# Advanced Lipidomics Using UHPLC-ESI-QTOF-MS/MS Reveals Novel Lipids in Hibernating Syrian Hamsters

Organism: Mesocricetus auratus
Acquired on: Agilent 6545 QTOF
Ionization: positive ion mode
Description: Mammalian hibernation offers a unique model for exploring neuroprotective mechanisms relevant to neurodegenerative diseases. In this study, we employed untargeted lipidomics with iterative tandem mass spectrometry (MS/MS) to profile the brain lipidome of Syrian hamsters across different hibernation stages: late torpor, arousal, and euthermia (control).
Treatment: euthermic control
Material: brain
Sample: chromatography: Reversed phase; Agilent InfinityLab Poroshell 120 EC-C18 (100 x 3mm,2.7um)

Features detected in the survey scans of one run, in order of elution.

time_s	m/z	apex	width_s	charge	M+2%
215	541.451	1.3e3	125	-	-
215	558.355	1.3e3	5	-	-
215	495.356	1.2e3	4	-	-
215	836.594	8.3e2	26	-	-
215	820.525	7.8e2	31	-	-
216	636.423	2.3e3	5	1	-
216	822.548	1.6e3	25	-	-
216	283.274	1.5e3	5	-	-
216	672.524	1.0e3	165	1	-
216	676.419	8.5e2	8	-	-
217	650.438	2.8e3	12	1	-
217	373.353	1.3e3	4	-	-
217	450.345	1.3e3	8	-	-
218	674.439	6.4e3	5	1	-
218	496.420	3.6e3	131	1	-
218	689.458	1.2e3	4	-	-
218	312.362	9.3e2	110	-	-
218	609.394	8.9e2	12	-	-
218	844.499	8.7e2	21	-	-
219	530.321	4.3e3	4	1	-
219	552.304	1.9e3	5	-	-
219	846.513	1.6e3	21	-	-
219	628.499	1.4e3	160	1	-
219	804.535	1.1e3	9	-	-
219	792.537	9.7e2	8	-	-
220	594.376	4.0e3	5	1	-
220	424.362	3.2e3	304	-	-
220	540.446	2.9e3	144	-	-
220	433.365	2.4e3	4	-	-
220	409.372	1.0e3	69	-	-
220	389.396	9.6e2	99	-	-
220	684.420	9.0e2	6	-	-
221	450.356	7.3e3	5	1	9
221	455.313	3.0e3	6	1	-
221	523.410	2.9e3	5	1	-
221	433.332	1.3e3	7	-	-
221	387.324	9.9e2	5	-	-
222	379.282	3.7e3	5	-	-
222	608.391	2.8e3	10	-	-
222	584.473	2.2e3	143	-	-
222	590.388	1.5e3	6	1	-
222	374.327	7.7e2	14	-	-
222	776.545	7.7e2	27	-	-
223	534.355	2.1e3	5	1	-
223	646.407	1.9e3	5	-	-
223	654.373	1.8e3	7	-	-
223	550.350	1.4e3	6	1	-
223	408.309	1.3e3	6	-	-
223	532.340	1.3e3	7	1	-
224	228.196	2.7e3	6	-	-
224	630.413	1.1e3	4	-	-
224	588.366	1.0e3	6	-	-
224	790.521	1.0e3	15	-	-
224	381.313	9.7e2	7	-	-
224	602.381	9.3e2	5	-	-
224	816.534	7.6e2	20	-	-
225	388.394	3.3e3	93	-	-
225	848.558	1.7e3	37	1	-
225	774.528	7.6e2	36	1	-
226	408.368	3.0e3	122	-	-
226	564.364	1.8e3	9	1	-
226	453.398	1.3e3	118	-	-
226	546.356	8.6e2	5	-	-
226	868.529	8.1e2	50	-	-
227	888.522	1.2e3	31	1	-
227	327.301	1.0e3	7	-	-
227	904.549	8.2e2	31	-	-
228	852.501	1.1e3	58	-	-
228	794.532	9.8e2	10	-	-
228	555.401	8.9e2	4	-	-
228	155.154	8.5e2	14	-	-
229	452.394	4.5e3	122	-	-
229	870.511	1.2e3	48	1	-
230	872.530	1.5e3	16	-	-
230	804.501	9.7e2	5	-	-
230	656.391	8.1e2	4	-	-
231	328.321	5.7e3	5	1	-
231	828.534	2.9e3	9	1	-
231	477.404	1.8e3	5	-	-
231	310.310	1.5e3	5	-	-
231	656.427	1.2e3	7	-	-
231	441.332	1.1e3	6	-	-
231	786.527	1.1e3	16	-	-
231	871.550	1.0e3	49	-	-
231	756.444	8.7e2	6	-	-
231	284.295	8.2e2	9	-	-
231	539.401	7.5e2	5	-	-
232	399.322	2.5e3	10	-	-
232	532.367	2.1e3	4	-	-
232	352.321	1.2e3	5	-	-
232	668.389	1.2e3	4	-	-
232	855.519	8.6e2	34	-	-
232	439.319	8.1e2	8	-	-
232	526.331	7.9e2	8	-	-
233	488.311	4.6e3	5	1	-
233	906.569	2.5e3	29	1	-
233	510.293	2.0e3	4	-	-
233	431.392	1.7e3	110	-	-
233	580.397	1.1e3	5	-	-
233	575.420	1.1e3	4	-	-
233	549.424	1.0e3	6	-	-
233	882.517	9.9e2	42	-	-
234	364.342	1.2e3	101	-	-
234	900.523	1.2e3	25	1	-
234	838.552	8.6e2	10	1	-
234	815.525	8.2e2	19	-	-
234	868.519	7.6e2	8	-	-
235	809.572	6.9e3	13	-	-
235	228.196	1.9e3	8	-	-
235	854.549	1.9e3	45	-	-
235	405.368	1.2e3	47	-	-
235	426.371	8.5e2	18	-	-
236	854.518	1.3e3	23	-	-
236	889.559	1.2e3	24	-	-
236	131.162	9.3e2	26	-	-
236	933.529	9.0e2	13	1	-
236	459.342	7.9e2	8	-	-
236	496.339	7.7e2	4	-	-
237	367.280	2.3e3	5	-	-
237	668.428	1.2e3	4	-	-
237	810.492	9.0e2	46	-	-
237	880.565	7.7e2	11	-	-
238	882.615	1.3e3	9	1	-
238	855.553	1.0e3	42	-	-
239	830.550	6.2e3	10	1	29
239	872.558	3.2e3	21	1	-
239	866.622	2.6e3	5	1	-
239	814.554	2.4e3	8	-	-
239	385.379	2.4e3	93	-	-
239	810.576	2.2e3	17	1	-
239	601.438	2.1e3	5	-	-
239	714.470	1.8e3	4	-	-
239	538.350	1.3e3	4	-	-
239	411.246	1.2e3	5	-	-
239	788.533	1.1e3	9	-	-
239	866.530	8.9e2	40	-	-
239	444.308	8.5e2	10	-	-
239	868.528	8.3e2	42	-	-
239	492.344	8.3e2	4	-	-
239	864.607	8.3e2	13	-	-
239	587.464	7.9e2	44	-	-
239	463.378	7.8e2	12	-	-
239	592.397	7.7e2	9	-	-
239	421.359	7.6e2	66	-	-
240	846.546	6.0e3	14	1	-
240	616.397	2.3e3	5	1	-
240	475.339	1.8e3	5	-	-
240	587.426	1.4e3	7	1	-
240	778.509	9.6e2	26	-	-
240	850.532	9.6e2	51	-	-
240	904.598	9.0e2	4	-	-
240	100.112	7.6e2	75	-	-
240	546.402	7.5e2	9	-	-
241	328.321	5.3e3	5	-	-
241	417.337	2.3e3	6	-	-
241	386.377	2.0e3	4	-	-
241	812.507	1.4e3	23	1	-
241	892.583	9.2e2	27	-	-
242	457.326	4.0e3	7	1	-
242	812.540	2.4e3	10	1	-
242	553.421	2.3e3	6	1	-
242	493.400	1.8e3	5	1	-
242	834.541	1.1e3	18	-	-
243	399.367	2.4e3	4	1	-
243	890.572	1.9e3	26	1	-
243	314.305	1.8e3	5	-	-
243	552.402	1.1e3	4	-	-
243	716.483	8.1e2	8	-	-
244	672.423	2.7e3	4	1	-
244	431.363	1.5e3	4	-	-
244	788.507	1.0e3	6	-	-
244	811.528	8.9e2	12	-	-
244	116.144	7.9e2	22	-	-
245	456.404	2.7e3	5	1	-
245	888.556	2.1e3	24	-	-
245	840.555	1.1e3	39	-	-
245	450.379	9.9e2	7	-	-
246	455.335	3.1e3	5	1	-
246	858.570	1.1e3	6	-	-
246	172.115	1.1e3	121	-	-
246	491.402	1.0e3	5	-	-
246	415.341	1.0e3	4	-	-
247	428.387	3.3e3	8	-	-
247	864.524	2.2e3	28	1	-
247	242.284	8.4e2	278	-	-
247	578.417	8.2e2	4	-	-
248	394.352	4.6e3	106	1	-
248	510.355	2.8e3	5	1	-
248	630.413	2.7e3	4	-	-
248	594.412	1.6e3	4	-	-
248	354.337	1.4e3	5	-	-
248	674.437	1.3e3	5	-	-
248	412.389	1.0e3	4	-	-
249	728.485	3.1e3	5	1	-
249	579.435	2.1e3	6	-	-
249	388.317	1.3e3	127	-	-
250	848.528	2.3e3	38	1	-
250	870.546	1.9e3	51	-	-
250	519.380	1.2e3	23	-	-
250	826.521	9.2e2	54	-	-
251	830.518	2.3e3	16	-	-
251	151.096	1.5e3	140	-	-
251	282.279	1.0e3	8	-	-
252	536.371	4.8e3	5	1	-
252	340.393	3.1e3	68	-	-
252	359.316	1.7e3	5	-	-
252	459.344	1.5e3	6	-	-
252	608.428	1.4e3	5	-	-
252	558.353	1.4e3	5	-	-
252	382.441	1.3e3	36	-	-
252	371.163	9.6e2	51	-	-
252	206.915	7.7e2	43	-	-
253	653.473	1.6e3	11	-	-
253	365.303	1.3e3	4	-	-
253	475.387	1.2e3	14	-	-
253	552.367	1.0e3	4	-	-
253	571.431	9.2e2	43	-	-
253	870.511	7.8e2	11	-	-
254	686.438	3.1e3	5	-	-
254	552.403	3.0e3	4	-	-
254	848.560	1.1e3	8	-	-
255	369.384	3.4e3	82	1	-
255	391.350	1.6e3	96	-	-
255	525.426	1.2e3	6	-	-
255	852.535	1.1e3	50	1	-
255	836.507	1.1e3	62	-	-
255	839.527	9.9e2	36	-	-
255	521.392	9.2e2	33	-	-
255	762.509	8.3e2	9	-	-
256	858.542	9.4e2	5	-	-
256	696.428	9.0e2	4	-	-
256	171.156	7.6e2	8	-	-
257	578.418	1.6e3	5	-	-
257	572.452	1.3e3	120	-	-
257	820.515	8.8e2	13	-	-
257	862.542	8.1e2	17	-	-
258	456.368	3.8e3	5	1	-
258	547.432	1.8e3	6	-	-
258	573.412	1.6e3	6	-	-
258	101.107	1.5e3	303	-	-
258	511.360	1.2e3	7	-	-
258	455.383	1.1e3	7	-	-
258	148.954	1.1e3	98	-	-
259	439.342	6.2e3	6	1	-
259	783.663	5.7e3	6	1	13
259	739.606	4.5e3	6	1	-
259	474.378	2.3e3	6	-	-
259	106.966	2.1e3	19	-	-
259	457.285	2.0e3	7	-	-
259	810.526	1.7e3	18	1	-
259	816.572	1.5e3	19	-	-
259	188.968	1.4e3	75	-	-
259	314.305	1.3e3	4	-	-
259	513.419	1.2e3	257	-	-
259	532.385	1.1e3	5	-	-
259	539.287	9.6e2	4	-	-
259	398.232	9.4e2	207	-	-
259	400.343	9.1e2	25	-	-
259	268.999	9.1e2	26	-	-
259	430.293	8.1e2	22	-	-
260	747.592	6.3e3	4	1	-
260	805.540	4.2e3	6	-	-
260	267.268	2.1e3	4	-	-
260	828.533	2.1e3	9	1	-
260	279.159	1.8e3	6	-	-
260	832.564	1.6e3	12	-	-
260	746.591	1.5e3	5	-	-
260	637.475	1.4e3	12	-	-
260	182.165	1.3e3	57	-	-
260	769.573	1.2e3	4	-	-
260	782.665	1.2e3	6	-	-
260	515.407	1.1e3	11	-	-
260	880.567	1.1e3	29	-	-
260	529.231	9.7e2	4	-	-
260	167.034	9.5e2	4	-	-
260	821.517	9.0e2	10	-	-
260	883.531	8.3e2	15	-	-
261	397.271	6.0e3	7	1	-
261	857.570	1.6e3	15	-	-
261	238.093	1.0e3	42	-	-
261	804.535	9.0e2	6	-	-
262	409.321	5.7e3	10	1	-
262	874.579	4.2e3	6	1	37
262	483.409	1.8e3	141	-	-
262	815.559	1.1e3	20	-	-
262	754.501	1.1e3	4	-	-
262	702.535	1.0e3	211	-	-
262	558.425	9.1e2	141	-	-
262	601.474	8.6e2	144	-	-
262	465.389	7.9e2	9	-	-
262	729.528	7.5e2	6	-	-
263	395.305	7.0e3	10	1	-
263	142.123	6.4e3	387	-	-
263	423.336	5.3e3	7	-	-
263	443.305	3.6e3	10	1	-
263	429.289	3.0e3	11	-	-
263	383.330	2.5e3	8	1	-
263	437.352	2.3e3	10	-	-
263	481.399	2.0e3	6	-	-
263	441.334	1.5e3	6	-	-
263	615.486	1.0e3	35	-	-
263	415.274	1.0e3	25	-	-
263	214.253	9.5e2	246	-	-
263	573.459	9.0e2	101	-	-
263	817.575	9.0e2	26	-	-
263	716.548	8.6e2	102	-	-
263	626.545	8.5e2	4	-	-
263	848.608	8.3e2	4	-	-
263	823.568	7.6e2	7	-	-
264	459.394	3.5e3	4	-	-
264	635.462	2.1e3	5	-	-
264	812.539	1.9e3	10	1	-
264	527.435	1.8e3	271	-	-
264	846.595	1.3e3	10	-	-
264	898.579	1.1e3	21	-	-
264	196.181	9.7e2	113	-	-
264	896.562	9.6e2	58	-	-
264	864.593	8.8e2	13	-	-
264	529.423	8.7e2	39	-	-
264	388.341	8.4e2	39	-	-
264	629.473	8.1e2	9	-	-
264	783.565	7.8e2	15	-	-
265	832.534	3.4e3	13	1	-
265	429.370	3.2e3	19	-	-
265	407.314	2.1e3	4	-	-
265	838.523	2.1e3	33	-	-
265	393.296	1.9e3	50	-	-
265	761.579	1.7e3	8	1	-
265	836.543	1.4e3	37	-	-
265	781.630	1.3e3	5	-	-
265	259.190	1.3e3	11	-	-
265	745.584	1.2e3	9	-	-
265	167.154	1.1e3	63	-	-
265	820.524	9.8e2	11	-	-
265	948.718	9.3e2	34	-	-
265	101.060	9.1e2	25	-	-
265	541.421	9.1e2	8	-	-
265	131.162	9.0e2	173	-	-
265	129.055	8.8e2	27	-	-
266	423.330	4.3e3	4	1	-
266	439.298	2.3e3	5	-	-
266	812.507	1.1e3	20	-	-
266	857.534	1.1e3	31	-	-
266	593.447	1.0e3	16	-	-
266	882.582	7.8e2	26	-	-
267	712.454	1.4e3	4	-	-
267	781.519	7.9e2	20	-	-
268	856.566	3.3e3	14	-	-
268	814.556	2.0e3	16	-	-
268	622.444	1.9e3	5	-	-
268	140.126	1.2e3	180	-	-
268	743.569	9.8e2	8	1	-
268	804.525	9.5e2	21	-	-
269	836.600	2.3e3	23	1	-
269	413.266	1.8e3	26	-	-
269	884.527	9.4e2	55	-	-
269	543.437	8.7e2	20	-	-
269	841.541	7.8e2	45	-	-
270	852.594	2.4e3	6	1	-
270	786.527	1.8e3	26	-	-
270	822.530	1.4e3	20	-	-
270	358.368	1.1e3	69	-	-
270	860.666	9.1e2	46	1	-
271	377.330	1.3e3	156	-	-
271	417.337	1.1e3	4	-	-
271	714.434	1.0e3	4	-	-
271	795.590	8.7e2	21	-	-
272	814.524	3.1e3	35	1	-
272	854.517	1.3e3	26	1	-
272	810.524	9.8e2	15	-	-
272	456.286	9.6e2	75	-	-
272	816.639	8.8e2	51	1	-
272	472.410	8.8e2	9	-	-
273	567.436	1.4e3	8	-	-
273	794.510	8.6e2	13	-	-
274	858.583	3.1e3	11	1	27
274	457.379	1.8e3	6	-	-
274	840.537	1.5e3	31	-	-
274	842.584	1.2e3	16	-	-
275	748.548	6.5e3	10	1	21
275	441.334	2.4e3	7	-	-
275	531.371	1.5e3	4	-	-
275	418.368	1.1e3	5	-	-
275	811.585	8.4e2	24	-	-
276	603.451	3.8e3	5	1	14
276	766.554	2.1e3	13	1	-
276	820.531	1.5e3	19	-	-
276	105.029	1.3e3	138	-	-
276	553.421	1.1e3	6	-	-
277	798.527	2.2e3	35	1	-
277	840.571	1.5e3	23	-	-
277	760.511	9.6e2	16	-	-
278	746.533	3.6e3	12	1	-
278	800.542	1.5e3	12	1	-
278	802.523	1.3e3	31	-	-
278	842.553	1.2e3	46	-	-
279	816.539	3.3e3	12	1	-
279	403.359	2.4e3	7	1	-
279	461.409	2.0e3	5	-	-
279	824.524	1.5e3	17	-	-
